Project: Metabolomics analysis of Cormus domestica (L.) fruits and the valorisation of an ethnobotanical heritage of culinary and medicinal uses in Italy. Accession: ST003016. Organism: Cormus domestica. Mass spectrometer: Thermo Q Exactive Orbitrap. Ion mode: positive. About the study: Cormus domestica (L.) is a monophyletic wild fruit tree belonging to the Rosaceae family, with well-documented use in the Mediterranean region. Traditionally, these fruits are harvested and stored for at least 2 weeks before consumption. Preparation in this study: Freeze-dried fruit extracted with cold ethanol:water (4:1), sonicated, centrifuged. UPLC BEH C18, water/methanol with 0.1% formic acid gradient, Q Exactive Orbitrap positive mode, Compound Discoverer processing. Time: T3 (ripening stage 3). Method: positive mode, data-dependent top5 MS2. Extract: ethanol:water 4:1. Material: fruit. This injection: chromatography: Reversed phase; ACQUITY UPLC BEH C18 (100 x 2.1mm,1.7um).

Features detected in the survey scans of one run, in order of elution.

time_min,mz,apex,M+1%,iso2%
2.93,400.1600,2.1e6,17,-
2.93,374.0757,2.0e6,32,-
2.93,454.0190,1.7e6,-,-
2.93,455.0266,1.6e6,21,36
2.93,729.1636,1.2e6,38,-
2.93,551.1232,1.2e6,59,-
2.93,385.1126,9.6e5,23,-
2.93,463.0211,9.5e5,29,51
2.93,117.0334,7.3e5,-,-
2.93,238.1072,7.1e5,-,-
2.93,107.0491,7.0e5,-,-
2.93,728.1713,5.1e5,67,-
2.93,373.1132,5.1e5,-,-
2.94,216.1229,2.7e6,10,-
2.94,371.0972,2.5e6,18,-
2.94,303.1050,2.4e6,13,-
2.94,226.5466,9.2e5,-,-
2.94,431.0448,7.5e5,22,-
2.94,557.1481,7.0e5,-,-
2.94,423.0769,6.2e5,-,-
2.94,151.0388,5.7e5,-,-
2.94,325.0919,5.6e5,-,-
2.94,243.0474,5.4e5,-,-
2.94,462.0215,5.2e5,-,-
2.94,233.5546,5.2e5,-,-
2.95,168.0654,1.2e6,-,-
2.97,339.1049,6.5e6,16,-
2.97,334.1495,2.7e6,16,-
2.97,171.0623,1.4e6,-,-
2.97,137.0596,1.4e6,-,-
2.97,353.0640,5.6e5,-,-
2.97,271.1151,5.2e5,-,-
2.98,157.0834,3.7e6,6,-
2.98,169.0466,5.1e5,-,-
3.00,102.9702,2.5e6,-,-
3.00,337.0894,2.5e6,15,-
3.00,332.1339,1.9e6,16,-
3.00,120.9808,1.2e6,-,-
3.00,139.0388,1.1e6,-,-
3.01,167.0692,5.3e5,-,-
3.02,143.0338,2.2e6,-,-
3.02,280.1631,1.3e6,-,-
3.02,258.1811,1.0e6,-,-
3.02,127.0752,7.2e5,-,-
3.02,214.0708,6.3e5,-,-
3.04,180.1017,1.4e6,-,-
3.04,211.0574,1.3e6,-,-
3.04,169.0857,5.7e5,-,-
3.05,131.0702,1.2e6,-,-
3.05,160.9598,1.1e6,-,-
3.06,183.0987,3.4e6,-,-
3.06,222.1487,2.4e6,-,-
3.08,102.9702,2.8e6,-,-
3.08,301.1258,1.3e6,-,-
3.08,209.0894,1.2e6,-,-
3.08,227.1752,5.0e5,-,-
3.09,246.1699,3.6e6,13,-
3.09,143.1066,1.0e6,-,-
3.09,224.1279,7.7e5,-,-
3.10,369.1155,1.7e6,19,-
3.10,204.1594,1.0e6,-,-
3.12,227.1251,1.4e6,-,-
3.12,167.0704,1.0e6,-,-
3.12,187.1328,6.6e5,-,-
3.12,159.1015,5.6e5,-,-
3.13,223.0939,4.7e6,10,-
3.13,123.0803,2.4e6,7,-
3.13,183.1019,2.1e6,12,-
3.13,169.0496,1.7e6,-,-
3.13,325.0918,1.6e6,18,-
3.13,272.1968,1.3e6,-,-
3.13,294.1788,6.2e5,-,-
3.13,201.1122,5.4e5,-,-
3.13,239.0679,5.3e5,-,-
3.14,253.1521,3.3e6,10,-
3.14,231.1702,2.1e6,13,-
3.14,365.0842,1.0e6,-,-
3.14,159.0916,6.3e5,-,-
3.16,125.0596,1.9e6,-,-
3.16,227.0790,1.2e6,-,-
3.16,146.0599,1.1e6,-,-
3.16,118.0650,5.4e5,-,-
3.17,232.1542,5.8e6,11,-
3.17,204.1230,5.7e6,8,-
3.17,109.0647,3.4e6,7,-
3.17,179.0676,3.2e6,8,-
3.17,102.9702,2.4e6,-,-
3.17,187.0967,1.8e6,-,-
3.17,225.0522,1.3e6,-,-
3.17,97.0647,1.2e6,-,-
3.17,168.0655,1.1e6,-,-
3.17,202.1437,8.3e5,-,-
3.17,155.0339,6.2e5,-,-
3.17,389.1416,5.8e5,-,-
3.18,226.1912,1.9e6,-,-
3.18,157.0860,8.3e5,-,-
3.18,359.1311,6.1e5,-,-
3.18,174.1124,5.2e5,-,-
3.20,102.0913,5.1e6,6,-
3.21,185.1147,6.5e6,-,-
